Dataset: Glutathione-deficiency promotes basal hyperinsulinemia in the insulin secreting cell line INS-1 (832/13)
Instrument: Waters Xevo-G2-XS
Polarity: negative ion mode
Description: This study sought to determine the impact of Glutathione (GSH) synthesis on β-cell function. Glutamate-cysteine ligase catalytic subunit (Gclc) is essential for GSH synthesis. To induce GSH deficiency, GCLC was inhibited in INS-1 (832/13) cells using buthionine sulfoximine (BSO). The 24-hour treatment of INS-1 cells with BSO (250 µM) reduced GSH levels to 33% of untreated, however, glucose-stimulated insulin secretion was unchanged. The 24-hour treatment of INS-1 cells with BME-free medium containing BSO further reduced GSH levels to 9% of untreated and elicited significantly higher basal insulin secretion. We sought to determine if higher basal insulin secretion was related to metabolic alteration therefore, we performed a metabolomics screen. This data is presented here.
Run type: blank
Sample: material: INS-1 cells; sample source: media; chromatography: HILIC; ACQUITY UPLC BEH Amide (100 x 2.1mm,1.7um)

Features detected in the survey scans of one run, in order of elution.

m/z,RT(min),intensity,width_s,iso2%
936.997,5.24,1.6e4,19,-
1055.008,5.24,1.2e4,10,-
1004.986,5.24,7.3e3,17,-
958.978,5.24,6.1e3,8,-
1185.011,5.24,4.4e3,16,-
1190.966,5.24,4.1e3,2,-
1169.990,5.24,3.9e3,18,-
854.993,5.25,1.5e4,8,-
772.991,5.25,1.2e4,20,-
608.988,5.25,1.0e4,20,-
1040.983,5.25,8.8e3,4,-
978.008,5.25,4.4e3,3,-
840.977,5.25,4.1e3,15,-
1093.994,5.25,3.7e3,3,-
1087.995,5.25,3.3e3,2,-
985.325,5.25,3.2e3,2,-
972.999,5.25,1.1e4,9,-
223.292,5.25,9.5e3,3,-
862.000,5.25,6.9e3,2,-
729.109,5.25,6.1e3,7,-
1121.992,5.25,6.1e3,11,-
1153.990,5.25,5.4e3,2,-
977.993,5.25,5.1e3,2,-
922.980,5.25,5.1e3,5,-
895.996,5.25,4.6e3,2,-
1142.014,5.25,4.4e3,2,-
876.975,5.25,4.1e3,16,-
1038.497,5.25,3.8e3,1,-
1113.484,5.25,3.6e3,2,-
1095.992,5.25,3.4e3,1,-
1161.504,5.25,3.3e3,2,-
1055.993,5.25,3.3e3,2,-
59.014,5.26,2.0e4,23,-
647.107,5.26,7.6e3,8,-
1160.985,5.26,7.0e3,3,-
1039.989,5.26,6.5e3,7,-
1037.990,5.26,6.4e3,3,-
1119.993,5.26,6.2e3,3,-
362.981,5.26,4.7e3,8,-
903.314,5.26,4.7e3,2,-
1088.988,5.26,4.2e3,2,-
1072.975,5.26,3.7e3,3,-
280.979,5.26,3.5e3,3,-
504.991,5.26,3.3e3,5,-
1175.996,5.26,3.2e3,2,-
591.020,5.26,3.4e4,4,-
860.985,5.26,1.3e4,5,-
942.986,5.26,1.2e4,4,-
914.986,5.26,1.0e4,3,-
955.986,5.26,8.3e3,3,-
989.982,5.26,8.0e3,3,-
1078.995,5.26,7.8e3,2,-
957.981,5.26,7.6e3,4,-
1071.986,5.26,6.3e3,3,-
1146.979,5.26,4.6e3,2,-
956.488,5.26,4.4e3,2,-
821.293,5.26,4.1e3,2,-
731.991,5.26,3.9e3,3,-
758.977,5.26,3.9e3,5,-
997.494,5.26,3.8e3,2,-
1072.487,5.26,3.7e3,2,-
1031.488,5.26,3.7e3,2,-
1120.501,5.26,3.7e3,3,-
929.993,5.26,3.5e3,5,-
1187.984,5.26,3.2e3,3,-
739.276,5.26,3.2e3,2,-
874.976,5.27,3.6e4,4,-
792.972,5.27,3.5e4,4,8
1158.960,5.27,3.4e4,3,-
926.967,5.27,2.8e4,4,24
832.983,5.27,1.4e4,3,-
791.982,5.27,1.2e4,3,-
873.984,5.27,1.1e4,3,-
1024.981,5.27,1.1e4,4,-
907.978,5.27,1.0e4,3,-
709.977,5.27,7.5e3,3,-
900.969,5.27,6.8e3,3,-
941.972,5.27,6.4e3,3,-
982.967,5.27,5.9e3,2,-
833.485,5.27,5.1e3,3,-
915.492,5.27,5.1e3,2,-
867.478,5.27,4.9e3,3,-
908.478,5.27,4.8e3,3,-
1064.979,5.27,4.7e3,3,-
874.485,5.27,4.6e3,3,-
668.977,5.27,4.4e3,3,-
949.479,5.27,4.4e3,3,-
1131.969,5.27,4.2e3,1,-
1023.978,5.27,4.2e3,3,-
990.482,5.27,3.8e3,2,-
1006.975,5.27,3.7e3,3,-
751.480,5.27,3.7e3,3,-
924.971,5.27,3.6e3,2,-
927.464,5.27,3.4e3,3,-
1105.970,5.27,3.3e3,2,-
968.471,5.27,3.2e3,2,-
1084.468,5.27,3.2e3,2,-
1076.961,5.27,3.4e4,3,-
994.957,5.27,2.3e4,4,-
495.002,5.27,1.3e4,6,-
